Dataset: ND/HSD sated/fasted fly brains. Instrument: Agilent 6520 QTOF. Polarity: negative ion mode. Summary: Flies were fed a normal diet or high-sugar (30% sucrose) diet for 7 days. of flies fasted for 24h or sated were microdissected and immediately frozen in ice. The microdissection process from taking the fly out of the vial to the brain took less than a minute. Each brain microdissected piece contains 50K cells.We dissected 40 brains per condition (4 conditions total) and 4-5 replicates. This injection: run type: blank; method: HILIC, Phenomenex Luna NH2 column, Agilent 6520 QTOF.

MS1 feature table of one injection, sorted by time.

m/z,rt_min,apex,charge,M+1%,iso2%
364.889,20.27,7.6e2,-,-,-
373.860,20.27,7.1e2,-,-,-
611.142,20.29,1.2e3,-,-,-
168.962,20.29,7.4e2,-,-,-
199.170,20.29,5.6e2,-,-,-
416.959,20.30,8.0e2,-,-,-
137.024,20.30,7.4e2,-,-,-
314.892,20.32,1.0e3,-,-,-
208.068,20.32,8.6e2,-,-,-
176.975,20.32,6.8e2,-,-,-
171.139,20.34,7.4e2,-,-,-
364.977,20.34,6.6e2,-,-,-
374.855,20.35,9.3e2,-,-,-
358.876,20.35,9.2e2,-,-,-
233.047,20.35,6.9e2,-,-,-
392.858,20.35,5.4e2,-,-,-
181.012,20.37,9.8e2,-,-,-
734.760,20.37,5.9e2,-,-,-
468.849,20.37,5.8e2,-,-,-
413.876,20.39,7.3e2,-,-,-
285.095,20.39,6.2e2,-,-,-
362.895,20.39,5.9e2,-,-,-
276.882,20.39,5.7e2,-,-,-
656.792,20.44,1.0e3,-,-,-
253.019,20.44,8.4e2,-,-,-
595.781,20.44,8.1e2,-,-,-
306.078,20.44,6.9e2,-,-,-
432.832,20.44,6.4e2,-,-,-
435.086,20.45,7.4e2,-,-,-
1062.018,20.45,6.9e2,-,-,-
217.005,20.45,6.1e2,-,-,-
353.857,20.47,9.7e2,-,-,-
477.832,20.47,9.0e2,-,-,-
235.916,20.49,7.6e2,-,-,-
94.981,20.52,7.6e2,-,-,-
408.880,20.54,6.7e2,-,-,-
283.267,20.54,5.5e2,-,-,-
356.849,20.54,5.4e2,-,-,-
186.980,20.55,1.2e3,-,-,-
362.050,20.55,1.2e3,-,-,-
285.047,20.55,8.2e2,-,-,-
1034.993,20.55,7.2e2,-,-,-
700.797,20.55,6.2e2,-,-,-
306.076,20.57,1.0e3,-,-,-
494.939,20.57,9.5e2,-,-,-
123.034,20.57,9.4e2,-,-,-
248.970,20.57,9.4e2,-,-,-
492.800,20.57,5.5e2,-,-,-
408.872,20.59,8.5e2,-,-,-
275.882,20.59,5.5e2,-,-,-
152.931,20.60,1.2e3,-,-,-
353.861,20.60,8.6e2,-,-,-
312.982,20.60,6.5e2,-,-,-
295.885,20.60,5.6e2,-,-,-
212.912,20.62,8.4e2,-,-,-
332.887,20.64,7.1e2,-,-,-
621.821,20.64,5.7e2,-,-,-
595.787,20.67,7.4e2,-,-,-
276.929,20.67,6.4e2,-,-,-
193.053,20.67,6.2e2,-,-,-
176.932,20.69,1.0e3,-,-,-
520.846,20.69,1.0e3,-,-,-
631.796,20.69,5.6e2,-,-,-
374.859,20.72,7.0e2,-,-,-
501.839,20.74,7.3e2,-,-,-
450.836,20.75,6.6e2,-,-,-
177.038,20.77,8.9e2,-,-,-
253.017,20.77,7.1e2,-,-,-
551.821,20.77,6.5e2,-,-,-
235.918,20.79,8.9e2,-,-,-
698.757,20.79,5.9e2,-,-,-
176.934,20.80,1.0e3,-,-,-
314.894,20.82,1.0e3,-,-,-
595.780,20.84,8.3e2,-,-,-
339.897,20.84,8.1e2,-,-,-
254.955,20.84,7.0e2,-,-,-
143.107,20.85,9.3e2,-,-,-
350.856,20.85,8.0e2,-,-,-
212.911,20.87,9.6e2,-,-,-
1031.988,20.87,5.6e2,-,-,-
1062.018,20.87,5.6e2,-,-,-
137.024,20.89,1.0e3,-,-,-
181.013,20.89,9.1e2,-,-,-
581.808,20.89,6.4e2,1,50,-
276.883,20.89,5.5e2,-,-,-
364.977,20.90,6.8e2,-,-,-
637.783,20.92,6.0e2,-,-,-
492.795,20.92,6.0e2,-,-,-
416.272,20.94,6.8e2,-,-,-
658.789,20.95,7.8e2,-,-,-
253.020,20.97,8.5e2,-,-,-
516.800,20.97,7.7e2,-,-,-
193.057,20.97,6.5e2,-,-,-
455.834,20.99,1.2e3,-,-,-
120.037,20.99,5.7e2,-,-,-
287.913,21.00,9.5e2,-,-,-
141.017,21.00,8.5e2,-,-,-
285.096,21.00,7.9e2,-,-,-
319.883,21.00,6.0e2,-,-,-
358.883,21.02,1.0e3,-,-,-
595.790,21.02,8.0e2,-,-,-
502.834,21.02,5.7e2,-,-,-
442.873,21.04,9.7e2,-,-,-
235.920,21.04,6.9e2,-,-,-
716.760,21.04,5.5e2,-,-,-
291.087,21.05,7.9e2,-,-,-
672.761,21.05,5.6e2,-,-,-
413.828,21.07,1.3e3,-,-,-
399.862,21.07,9.1e2,-,-,-
275.881,21.07,7.3e2,-,-,-
538.804,21.07,6.1e2,-,-,-
171.136,21.07,5.5e2,-,-,-
354.854,21.09,1.3e3,-,-,-
157.122,21.09,1.3e3,-,-,-
353.858,21.09,1.1e3,-,-,-
253.017,21.09,8.3e2,-,-,-
347.038,21.09,7.4e2,-,-,-
655.792,21.09,7.4e2,-,-,-
672.752,21.09,6.1e2,-,-,-
175.954,21.10,8.8e2,-,-,-
379.908,21.10,7.4e2,-,-,-
283.268,21.10,7.2e2,-,-,-
195.032,21.12,6.5e2,-,-,-
192.949,21.12,5.7e2,-,-,-
176.980,21.14,1.0e3,-,-,-
155.061,21.14,1.0e3,-,-,-
374.856,21.14,8.4e2,-,-,-
317.890,21.14,7.2e2,-,-,-
516.798,21.15,7.8e2,-,-,-
313.903,21.15,7.7e2,-,-,-
254.953,21.15,7.5e2,-,-,-
350.850,21.17,6.6e2,-,-,-
435.081,21.17,6.2e2,-,-,-
248.972,21.19,9.3e2,-,-,-
700.795,21.19,7.4e2,-,-,-
726.785,21.19,7.0e2,-,-,-
209.065,21.19,5.7e2,-,-,-
554.815,21.20,8.9e2,-,-,-
593.775,21.20,6.1e2,-,-,-
198.957,21.22,9.9e2,-,-,-
295.886,21.22,6.0e2,-,-,-
276.927,21.22,5.9e2,-,-,-
690.761,21.22,5.5e2,-,-,-
208.072,21.24,8.0e2,-,-,-
350.856,21.24,6.9e2,-,-,-
416.268,21.24,6.3e2,-,-,-
366.889,21.25,8.5e2,-,-,-
212.911,21.27,1.3e3,-,-,-
276.880,21.29,8.0e2,-,-,-
175.956,21.29,5.5e2,-,-,-
296.879,21.30,5.9e2,-,-,-
134.972,21.32,9.8e2,-,-,-
1034.991,21.32,9.1e2,-,-,-
276.932,21.32,7.5e2,-,-,-
640.785,21.32,5.6e2,-,-,-
733.766,21.32,5.6e2,-,-,-
94.981,21.34,1.0e3,-,-,-
312.974,21.34,7.9e2,-,-,-
356.846,21.34,5.7e2,-,-,-
431.834,21.35,7.1e2,-,-,-
672.748,21.37,7.0e2,-,-,-
356.995,21.37,6.3e2,-,-,-
381.902,21.37,6.1e2,-,-,-
492.801,21.37,5.9e2,-,-,-
611.786,21.37,5.7e2,-,-,-
255.235,21.39,1.2e3,-,-,-
152.930,21.39,1.0e3,-,-,-
216.914,21.39,5.8e2,-,-,-
275.880,21.40,9.2e2,-,-,-
1030.001,21.40,7.7e2,-,-,-
177.039,21.40,7.1e2,-,-,-
209.934,21.40,7.0e2,-,-,-
247.050,21.40,5.4e2,-,-,-
285.048,21.42,8.8e2,-,-,-
233.043,21.42,8.7e2,-,-,-
494.943,21.42,5.8e2,-,-,-
198.954,21.44,1.2e3,-,-,-
596.804,21.44,9.9e2,-,-,-
283.261,21.44,7.6e2,-,-,-
807.989,21.44,5.7e2,-,-,-
209.937,21.44,5.5e2,-,-,-
212.918,21.45,1.0e3,-,-,-
655.795,21.45,1.0e3,-,-,-
313.901,21.45,9.1e2,-,-,-
550.764,21.45,8.4e2,-,-,-
613.785,21.45,8.1e2,-,-,-
551.813,21.45,6.8e2,-,-,-
235.182,21.45,5.7e2,-,-,-
435.086,21.47,6.8e2,-,-,-
478.839,21.47,6.3e2,-,-,-
491.801,21.47,6.0e2,-,-,-
285.096,21.49,7.8e2,-,-,-
516.806,21.49,7.2e2,-,-,-
672.757,21.49,6.2e2,-,-,-
208.070,21.50,1.3e3,-,-,-
143.108,21.50,9.8e2,-,-,-
390.862,21.50,8.7e2,-,-,-
168.964,21.50,8.6e2,-,-,-
478.835,21.50,8.3e2,-,-,-
431.837,21.50,5.5e2,-,-,-
